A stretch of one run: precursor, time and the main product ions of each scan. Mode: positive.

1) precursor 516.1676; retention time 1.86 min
mass = 516.169 353.103 293.083 311.094 291.103 307.098 265.088 335.092 393.133 269.082
Abundance = 999 929 686 681 560 492 370 284 242 171

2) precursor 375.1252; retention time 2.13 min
mass = 291.102 316.070 239.072 359.089 367.090 163.037 293.105 279.113 258.047 333.076
Abundance = 999 607 544 461 374 367 367 362 351 344

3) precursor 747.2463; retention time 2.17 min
mass = 337.110 291.103 353.103 293.084 311.093 253.087 307.096 338.112 277.088 309.112
Abundance = 999 515 499 378 347 284 258 253 232 161

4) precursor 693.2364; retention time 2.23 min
mass = 337.108 277.089 339.128 279.076 319.099 291.105 295.097 297.115 253.086 340.133
Abundance = 999 907 887 795 777 586 419 396 375 359

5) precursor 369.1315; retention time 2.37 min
mass = 177.054 353.102 335.091 309.080 307.100 291.097 295.062 147.043 333.109 178.057
Abundance = 999 629 387 193 152 146 115 106 92 91

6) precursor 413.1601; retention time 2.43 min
mass = 263.074 279.102 321.114 278.095 264.076 261.091 237.097 280.111 260.086 265.090
Abundance = 999 777 354 265 239 159 149 135 110 86

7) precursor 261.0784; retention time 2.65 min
mass = 243.067 261.077 228.046 244.070
Abundance = 999 578 118 117

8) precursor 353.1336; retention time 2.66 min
mass = 311.095 335.096 269.084 307.101 312.097 293.083 292.076 336.098 289.088 317.084
Abundance = 999 639 319 203 157 140 112 108 84 54

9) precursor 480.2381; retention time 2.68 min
mass = 477.155 344.105 195.090 345.104 478.157 162.076 291.105 349.079 464.242 420.222
Abundance = 999 700 474 444 427 417 392 298 293 279

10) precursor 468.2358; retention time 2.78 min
mass = 329.121 357.111 333.112 287.112 358.113 279.105 330.124 423.122 334.106 315.094
Abundance = 999 556 428 344 305 299 296 195 189 181

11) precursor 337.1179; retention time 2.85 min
mass = 291.101 306.121 263.102 276.079 295.097 319.097 292.105 288.112 277.088 293.117
Abundance = 999 994 831 477 453 433 391 370 369 331

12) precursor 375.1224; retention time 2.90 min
mass = 291.102 292.105 342.090 340.110 326.094 314.093 143.084 325.087 343.087
Abundance = 999 202 196 70 68 68 62 51 48

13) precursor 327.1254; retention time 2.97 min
mass = 264.077 269.082 306.086 267.068 265.078 239.073 278.092 307.094 263.076 224.051
Abundance = 999 608 486 472 297 282 268 217 208 129

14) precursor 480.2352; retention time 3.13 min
mass = 421.145 422.150 461.176 287.111 464.164 446.152 248.085 423.155 291.101 306.125
Abundance = 999 619 500 353 309 296 270 232 226 177

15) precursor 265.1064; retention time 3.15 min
mass = 98.970 260.086 232.091 265.108 178.034 172.023 261.089 190.028 199.040 257.093
Abundance = 999 758 687 516 510 505 505 483 435 381

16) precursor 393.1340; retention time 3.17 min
mass = 291.104 265.087 292.106 329.119 314.090 289.090 343.094 315.100 286.097 307.100
Abundance = 999 210 202 174 150 145 115 108 90 90

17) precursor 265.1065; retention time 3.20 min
mass = 260.084 198.044 177.039 265.105 98.975 199.028 214.079 232.092 176.030 233.094
Abundance = 999 926 781 781 672 654 563 563 484 466

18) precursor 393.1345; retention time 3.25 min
mass = 291.103 329.120 314.097 292.104 357.116 145.064 303.099 174.071 276.084 298.096
Abundance = 999 306 243 197 126 122 118 101 94 92

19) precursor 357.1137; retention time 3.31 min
mass = 309.078 203.033 295.064 310.078 291.081 296.062 175.041 319.096 337.088 281.092
Abundance = 999 589 242 198 107 102 93 93 91 87

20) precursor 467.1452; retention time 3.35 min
mass = 291.103 303.103 279.104 321.115 320.107 292.107 359.125 317.089 293.119 304.107
Abundance = 999 966 818 492 239 231 230 220 215 171

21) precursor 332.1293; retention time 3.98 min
mass = 301.109 332.131 291.104 286.085 302.111 258.087 290.097 272.086 317.085 199.067
Abundance = 999 819 533 499 316 151 115 102 99 92

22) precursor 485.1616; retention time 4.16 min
mass = 279.105 291.103 303.104 321.114 393.146 423.160 293.115 320.107 304.106 292.109
Abundance = 999 872 860 556 439 411 276 258 243 175

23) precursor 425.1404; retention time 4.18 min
mass = 303.104 425.142 291.103 304.103 331.096 317.086 275.108 315.097 405.130 305.105
Abundance = 999 208 174 156 156 132 62 54 51 50

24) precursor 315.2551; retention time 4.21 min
mass = 304.074 276.078 291.103 273.094 301.089 248.083 258.069 275.070 245.095 289.080
Abundance = 999 225 187 165 124 77 54 52 48 48

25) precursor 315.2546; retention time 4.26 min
mass = 304.075 291.104 276.081 273.093 301.089 245.097 202.085 261.094 258.067 275.069
Abundance = 999 357 256 194 125 113 71 68 64 62

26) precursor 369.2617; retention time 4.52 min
mass = 369.262 275.150 241.120 239.130 257.136 319.056 366.318 267.069 167.025
Abundance = 999 140 104 89 63 61 61 59 47

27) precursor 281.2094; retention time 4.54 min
mass = 149.023 121.027 150.026 151.025
Abundance = 999 178 127 86

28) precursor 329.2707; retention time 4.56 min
mass = 117.052 118.057 291.104 97.089 311.266 145.056 143.049 317.065 327.108 91.050
Abundance = 999 173 160 150 150 146 120 110 93 81

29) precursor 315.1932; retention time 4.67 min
mass = 291.100 304.074 276.074 248.086 313.196 247.083 275.067 252.123 301.122 283.064
Abundance = 999 190 152 104 93 91 85 84 82 76

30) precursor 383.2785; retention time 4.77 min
mass = 383.278 289.172 271.150 307.176 253.146 290.168 327.065 279.108 355.222 292.110
Abundance = 999 566 180 172 163 160 129 111 103 82

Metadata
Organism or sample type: Streptomyces sp. QL37
Mass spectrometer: microTOF LC
Preparation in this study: Culture extracts diluted 1:10 and analysed by microTOF LC-MS; media controls diluted 1:10 or 1:100.
Sample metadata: medium: minimal medium (MM); genotype: overexpression of lugOIII under ermE promoter
Title: Streptomyces species QL37 standards
